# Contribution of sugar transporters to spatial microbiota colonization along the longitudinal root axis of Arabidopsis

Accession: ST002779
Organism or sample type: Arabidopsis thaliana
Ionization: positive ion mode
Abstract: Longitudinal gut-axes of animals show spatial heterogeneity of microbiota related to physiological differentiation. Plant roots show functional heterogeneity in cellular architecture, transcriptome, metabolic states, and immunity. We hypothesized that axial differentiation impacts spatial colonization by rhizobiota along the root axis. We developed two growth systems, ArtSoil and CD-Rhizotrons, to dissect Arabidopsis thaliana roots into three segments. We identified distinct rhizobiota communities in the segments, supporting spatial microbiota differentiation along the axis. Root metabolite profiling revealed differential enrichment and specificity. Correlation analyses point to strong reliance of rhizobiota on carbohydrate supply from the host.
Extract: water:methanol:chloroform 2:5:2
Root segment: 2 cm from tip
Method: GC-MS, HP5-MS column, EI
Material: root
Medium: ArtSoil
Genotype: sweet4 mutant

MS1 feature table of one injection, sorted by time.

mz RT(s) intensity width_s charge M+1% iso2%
116.0 1435 3.5e3 2 - - -
234.2 1435 3.3e3 2 - - -
89.0 1435 3.1e3 3 - - -
142.0 1435 3.0e3 2 - - -
216.1 1435 3.0e3 2 - - -
182.1 1435 2.6e3 2 - - -
72.1 1435 2.5e3 3 - - -
211.1 1435 2.4e3 3 - - -
98.0 1435 2.4e3 3 - - -
484.4 1435 2.4e3 3 - - -
239.0 1435 2.3e3 3 - - -
104.0 1435 2.3e3 3 - - -
243.1 1435 2.2e3 2 - - -
289.2 1435 2.2e3 2 - - -
153.1 1435 2.1e3 2 - - -
168.1 1435 2.1e3 2 - - -
167.0 1435 2.0e3 3 - - -
353.2 1435 2.0e3 2 - - -
315.1 1435 2.0e3 4 - - -
170.1 1435 1.8e3 2 - - -
339.2 1435 1.8e3 2 - - -
152.0 1435 1.6e3 3 - - -
485.4 1435 1.5e3 2 - - -
65.0 1435 1.3e3 3 - - -
271.1 1435 1.3e3 3 - - -
177.1 1435 1.2e4 3 - - -
247.2 1435 7.7e3 2 1 25 -
201.1 1435 7.5e3 2 - - -
303.3 1435 7.4e3 3 1 26 -
151.1 1435 7.2e3 2 - - -
171.1 1435 7.2e3 2 - - -
162.1 1435 7.1e3 2 - - -
158.1 1435 6.9e3 2 - - -
185.1 1435 6.6e3 2 - - -
74.0 1435 6.5e3 4 - - -
229.2 1435 6.3e3 2 1 27 -
261.2 1435 6.3e3 2 1 26 13
174.1 1435 6.2e3 2 - - -
197.1 1435 5.2e3 3 - - -
274.2 1435 5.0e3 2 - - -
273.2 1435 4.7e3 2 - - -
227.2 1435 4.4e3 2 - - -
204.1 1435 4.4e3 2 - - -
287.2 1435 4.4e3 2 - - -
235.2 1435 4.0e3 2 - - -
195.0 1435 4.0e3 3 - - -
302.3 1435 4.0e3 2 - - -
156.0 1435 3.8e3 3 - - -
219.1 1435 3.7e3 3 1 27 -
172.1 1435 3.5e3 2 - - -
233.2 1435 3.5e3 2 - - -
395.4 1435 3.2e3 2 - - -
141.1 1435 3.2e3 3 - - -
367.3 1435 2.8e3 2 - - -
301.2 1435 2.8e3 2 - - -
186.1 1435 2.8e3 2 - - -
80.1 1435 2.7e3 3 - - -
202.1 1435 2.5e3 2 - - -
124.1 1435 2.3e3 2 - - -
68.0 1435 2.1e3 3 - - -
188.1 1435 2.0e3 2 - - -
328.0 1435 2.0e3 5 - - -
345.2 1435 1.9e3 2 - - -
297.1 1435 1.9e3 2 - - -
250.1 1435 1.8e3 3 - - -
284.1 1435 1.6e3 4 - - -
291.1 1435 1.4e3 2 - - -
165.9 1435 1.3e3 4 - - -
137.1 1435 8.5e3 2 - - -
329.2 1435 8.4e3 2 1 29 -
110.1 1435 4.9e3 2 - - -
198.1 1435 1.7e3 3 - - -
180.0 1435 1.4e3 4 - - -
154.0 1436 1.8e3 7 - - -
97.0 1448 3.1e3 12 - - -
156.1 1454 1.3e3 1 - - -
151.0 1461 1.4e3 34 - - -
295.1 1461 2.6e3 7 - - -
430.1 1461 1.8e3 9 - - -
223.0 1461 1.7e3 10 - - -
429.1 1461 3.6e3 12 - - -
221.1 1462 7.6e3 8 - - -
355.1 1462 6.1e3 10 - - -
222.0 1462 2.3e3 7 - - -
357.0 1462 1.8e3 9 - - -
356.0 1463 2.3e3 9 - - -
82.0 1468 1.4e3 10 - - -
97.0 1469 3.1e3 16 - - -
156.1 1477 1.7e3 1 - - -
156.9 1478 1.3e3 22 - - -
357.1 1479 2.8e3 3 1 26 -
430.1 1479 2.7e3 4 - - -
222.0 1480 3.2e3 3 - - -
223.0 1480 2.3e3 4 - - -
369.1 1480 2.1e3 3 - - -
431.1 1480 2.1e3 3 - - -
221.1 1480 1.2e4 3 - - -
355.1 1480 9.7e3 3 - - -
295.1 1480 3.3e3 3 - - -
429.1 1480 6.1e3 4 - - -
356.0 1480 3.9e3 3 - - -
503.1 1480 2.4e3 3 - - -
504.1 1480 1.4e3 2 - - -
361.1 1480 1.3e3 4 - - -
415.0 1481 1.7e3 4 - - -
429.1 1490 1.4e3 2 - - -
125.0 1490 1.4e3 54 - - -
203.0 1496 1.4e3 4 - - -
179.0 1496 3.9e3 3 - - -
219.1 1496 3.7e3 3 1 24 -
236.1 1496 3.0e3 3 - - -
237.0 1496 1.6e3 3 - - -
82.0 1497 1.7e3 26 - - -
488.3 1497 1.6e3 2 1 35 18
238.0 1497 1.8e3 2 - - -
346.1 1502 1.5e3 2 - - -
111.0 1514 1.5e3 46 - - -
156.9 1524 1.4e3 20 - - -
313.1 1526 1.6e3 7 - - -
385.3 1527 1.8e3 6 - - -
145.0 1527 2.4e3 7 - - -
129.0 1528 6.4e3 9 - - -
101.0 1540 1.3e3 85 - - -
219.0 1548 1.7e3 8 - - -
223.0 1549 1.8e3 4 - - -
429.1 1549 4.8e3 4 - - -
221.1 1550 8.9e3 4 - - -
295.1 1550 3.2e3 4 - - -
431.1 1550 1.4e3 4 - - -
503.1 1550 1.6e3 4 - - -
355.1 1550 7.0e3 5 1 39 -
357.0 1550 2.5e3 4 1 31 -
430.1 1550 2.2e3 4 - - -
369.1 1550 1.6e3 3 - - -
222.0 1550 2.5e3 3 - - -
316.2 1555 6.7e3 3 - - -
175.1 1556 3.3e3 4 - - -
156.9 1596 1.5e3 5 - - -
183.1 1601 2.3e3 3 - - -
157.0 1603 1.4e3 3 - - -
